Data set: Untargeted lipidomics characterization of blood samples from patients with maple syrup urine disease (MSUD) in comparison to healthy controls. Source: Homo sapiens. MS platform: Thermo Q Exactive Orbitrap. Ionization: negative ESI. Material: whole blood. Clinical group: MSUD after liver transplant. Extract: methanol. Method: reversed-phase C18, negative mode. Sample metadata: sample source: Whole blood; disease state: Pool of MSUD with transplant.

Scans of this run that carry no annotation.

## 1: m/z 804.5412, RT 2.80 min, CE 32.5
419.257 [18]
410.505 [13]
297.244 [21]
295.229 [17]
283.264 [100]
267.196 [86]
255.233 [45]
152.995 [56]
144.179 [12]
84.926 [9]
78.957 [62]
59.012 [13]

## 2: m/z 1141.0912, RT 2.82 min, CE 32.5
784.089 [3]
707.029 [4]
496.586 [3]
256.080 [3]
189.076 [57]
171.065 [100]
143.070 [5]
127.075 [54]

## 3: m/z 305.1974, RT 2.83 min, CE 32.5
305.196 [100]
289.167 [56]
219.087 [97]
203.057 [7]
180.007 [8]
145.836 [7]
141.016 [17]
114.927 [9]
59.012 [22]

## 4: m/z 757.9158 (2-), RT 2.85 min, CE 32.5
1474.627 [18]
1356.477 [18]
1174.171 [16]
860.430 [17]
835.287 [60]
776.000 [18]
673.233 [73]
655.222 [24]
572.180 [34]
438.141 [17]
370.579 [16]
295.230 [17]
290.089 [81]
283.264 [40]
282.253 [19]
281.250 [32]
280.268 [22]
253.529 [13]
161.045 [18]
143.034 [16]
139.372 [15]
126.054 [15]
113.023 [100]
105.492 [14]

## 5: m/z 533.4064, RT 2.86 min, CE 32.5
473.385 [53]
457.353 [7]
387.276 [9]
219.087 [15]
210.798 [4]
59.012 [100]

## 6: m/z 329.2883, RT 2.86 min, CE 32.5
329.288 [100]
313.257 [7]
311.276 [11]
196.918 [3]
157.827 [2]
146.051 [3]
106.966 [2]
93.000 [4]
74.989 [9]

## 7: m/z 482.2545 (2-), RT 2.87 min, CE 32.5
838.605 [4]
721.693 [4]
320.655 [4]
304.236 [9]
303.233 [55]
289.533 [4]
284.268 [7]
283.264 [78]
259.243 [4]
241.035 [7]
241.012 [79]
223.001 [14]
204.990 [5]
185.449 [4]
154.077 [3]
152.995 [29]
96.968 [58]
95.953 [3]
93.491 [3]
91.569 [14]
91.562 [5]
90.551 [3]
88.248 [3]
88.242 [3]
84.081 [3]
81.337 [3]
78.957 [100]

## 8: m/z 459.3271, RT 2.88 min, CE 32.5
459.327 [100]
360.108 [2]
194.248 [2]
185.093 [2]
144.852 [2]
129.055 [2]
59.012 [7]
51.037 [4]

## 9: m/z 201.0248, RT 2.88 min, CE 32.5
201.025 [22]
157.035 [9]
113.059 [4]
87.007 [8]
59.012 [100]

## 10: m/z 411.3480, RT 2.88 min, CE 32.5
411.344 [10]
203.793 [8]
200.037 [7]
195.939 [7]
142.946 [6]
140.065 [7]
113.023 [34]
99.007 [10]
97.064 [18]
83.049 [100]
81.033 [15]
69.033 [51]
62.955 [6]
52.051 [6]

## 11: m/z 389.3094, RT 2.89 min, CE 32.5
59.012 [100]

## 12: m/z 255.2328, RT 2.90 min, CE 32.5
255.233 [100]
91.564 [1]
